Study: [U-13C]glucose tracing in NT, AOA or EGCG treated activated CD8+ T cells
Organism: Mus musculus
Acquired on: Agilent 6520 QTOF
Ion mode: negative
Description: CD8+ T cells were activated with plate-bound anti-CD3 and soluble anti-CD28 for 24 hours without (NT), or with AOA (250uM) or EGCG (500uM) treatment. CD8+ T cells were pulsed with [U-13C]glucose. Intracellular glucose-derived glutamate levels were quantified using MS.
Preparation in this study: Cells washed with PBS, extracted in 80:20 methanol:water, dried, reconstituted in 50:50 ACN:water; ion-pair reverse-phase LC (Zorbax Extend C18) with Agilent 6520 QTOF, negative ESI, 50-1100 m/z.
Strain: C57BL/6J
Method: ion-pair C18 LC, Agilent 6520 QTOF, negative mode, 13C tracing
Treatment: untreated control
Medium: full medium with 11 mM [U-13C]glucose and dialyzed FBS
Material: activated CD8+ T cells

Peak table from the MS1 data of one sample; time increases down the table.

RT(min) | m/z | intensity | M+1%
9.91 | 298.942 | 1.8e3 | -
9.91 | 226.926 | 1.4e3 | -
10.00 | 222.971 | 1.4e3 | -
10.01 | 308.936 | 1.9e3 | -
10.01 | 240.910 | 1.7e3 | -
10.03 | 246.962 | 1.8e3 | -
10.03 | 240.948 | 1.5e3 | -
10.04 | 563.920 | 1.5e3 | -
10.06 | 240.950 | 1.6e3 | -
10.06 | 226.924 | 1.4e3 | -
10.07 | 228.961 | 1.8e3 | -
10.09 | 212.942 | 1.7e3 | -
10.09 | 222.970 | 1.3e3 | -
10.13 | 240.947 | 1.6e3 | -
10.16 | 182.983 | 1.3e3 | -
10.16 | 102.949 | 1.3e3 | -
10.16 | 240.909 | 1.4e3 | -
10.18 | 210.951 | 1.5e3 | -
10.18 | 306.937 | 2.0e3 | -
10.24 | 212.942 | 1.5e3 | -
10.24 | 304.914 | 2.5e3 | -
10.25 | 240.912 | 1.6e3 | -
10.25 | 240.951 | 1.3e3 | -
10.28 | 308.936 | 1.4e3 | -
10.29 | 212.940 | 1.5e3 | -
10.29 | 222.973 | 1.9e3 | -
10.32 | 240.952 | 1.3e3 | -
10.33 | 182.983 | 1.3e3 | -
10.33 | 563.919 | 1.4e3 | -
10.34 | 212.941 | 1.3e3 | -
10.37 | 196.983 | 1.7e3 | -
10.39 | 258.947 | 1.3e3 | -
10.42 | 965.999 | 2.4e3 | -
10.42 | 280.938 | 1.6e3 | -
10.43 | 1034.985 | 1.3e3 | -
10.44 | 298.943 | 3.2e3 | -
10.44 | 222.976 | 2.3e3 | -
10.44 | 258.953 | 1.5e3 | -
10.45 | 1047.872 | 1.7e3 | -
10.46 | 1041.085 | 1.5e3 | -
10.47 | 110.984 | 1.4e3 | -
10.47 | 1033.212 | 1.4e3 | -
10.47 | 231.954 | 1.3e3 | -
10.48 | 162.982 | 3.0e3 | -
10.48 | 257.955 | 1.7e3 | -
10.48 | 1095.824 | 1.4e3 | -
10.48 | 210.949 | 2.9e3 | -
10.49 | 1046.936 | 2.3e3 | -
10.49 | 1109.198 | 1.3e3 | -
10.49 | 182.978 | 1.8e3 | -
10.49 | 1001.326 | 1.7e3 | -
10.50 | 181.977 | 3.7e3 | -
10.50 | 184.949 | 2.7e3 | -
10.50 | 1080.442 | 1.5e3 | -
10.50 | 342.946 | 2.0e3 | -
10.51 | 316.948 | 1.9e3 | -
10.51 | 220.966 | 1.6e3 | -
10.52 | 324.942 | 4.2e3 | -
10.52 | 222.979 | 2.3e3 | -
10.53 | 246.965 | 4.3e3 | -
10.53 | 204.959 | 2.0e3 | -
10.53 | 196.985 | 1.4e3 | -
10.55 | 182.981 | 1.7e3 | -
10.55 | 298.942 | 2.6e3 | -
10.55 | 196.982 | 1.7e3 | -
10.56 | 304.914 | 1.8e3 | -
10.59 | 965.995 | 2.5e3 | -
10.60 | 226.924 | 1.3e3 | -
10.64 | 310.930 | 1.3e3 | -
10.65 | 240.910 | 1.7e3 | -
10.65 | 278.903 | 1.5e3 | -
10.66 | 184.947 | 1.9e3 | -
10.68 | 320.889 | 1.9e3 | -
10.69 | 240.948 | 1.7e3 | -
10.70 | 222.972 | 1.5e3 | -
10.70 | 248.897 | 1.3e3 | -
10.71 | 226.923 | 1.5e3 | -
10.71 | 158.977 | 1.6e3 | -
10.72 | 278.905 | 1.7e3 | -
10.72 | 240.909 | 2.1e3 | -
10.72 | 196.982 | 1.3e3 | -
10.73 | 336.933 | 1.3e3 | -
10.74 | 304.914 | 2.6e3 | -
10.74 | 222.973 | 1.8e3 | -
10.74 | 204.960 | 1.3e3 | -
10.74 | 246.963 | 2.5e3 | -
10.75 | 240.949 | 1.8e3 | -
10.76 | 320.890 | 1.9e3 | -
10.77 | 130.966 | 1.3e3 | -
10.79 | 222.977 | 1.7e3 | -
10.80 | 266.954 | 1.4e3 | -
10.80 | 204.957 | 1.3e3 | -
10.81 | 226.924 | 1.6e3 | -
10.82 | 304.915 | 2.5e3 | -
10.82 | 210.952 | 1.3e3 | -
10.83 | 320.889 | 1.9e3 | -
10.83 | 240.950 | 1.7e3 | -
10.83 | 278.903 | 1.6e3 | -
10.83 | 266.951 | 1.3e3 | -
10.85 | 186.938 | 2.2e3 | -
10.85 | 210.949 | 1.6e3 | -
10.85 | 298.937 | 1.4e3 | -
10.85 | 204.962 | 1.4e3 | -
10.87 | 222.974 | 1.6e3 | -
10.87 | 308.935 | 1.6e3 | -
10.87 | 246.961 | 2.0e3 | -
10.89 | 240.946 | 1.5e3 | -
10.90 | 248.901 | 1.4e3 | -
10.93 | 240.949 | 1.3e3 | -
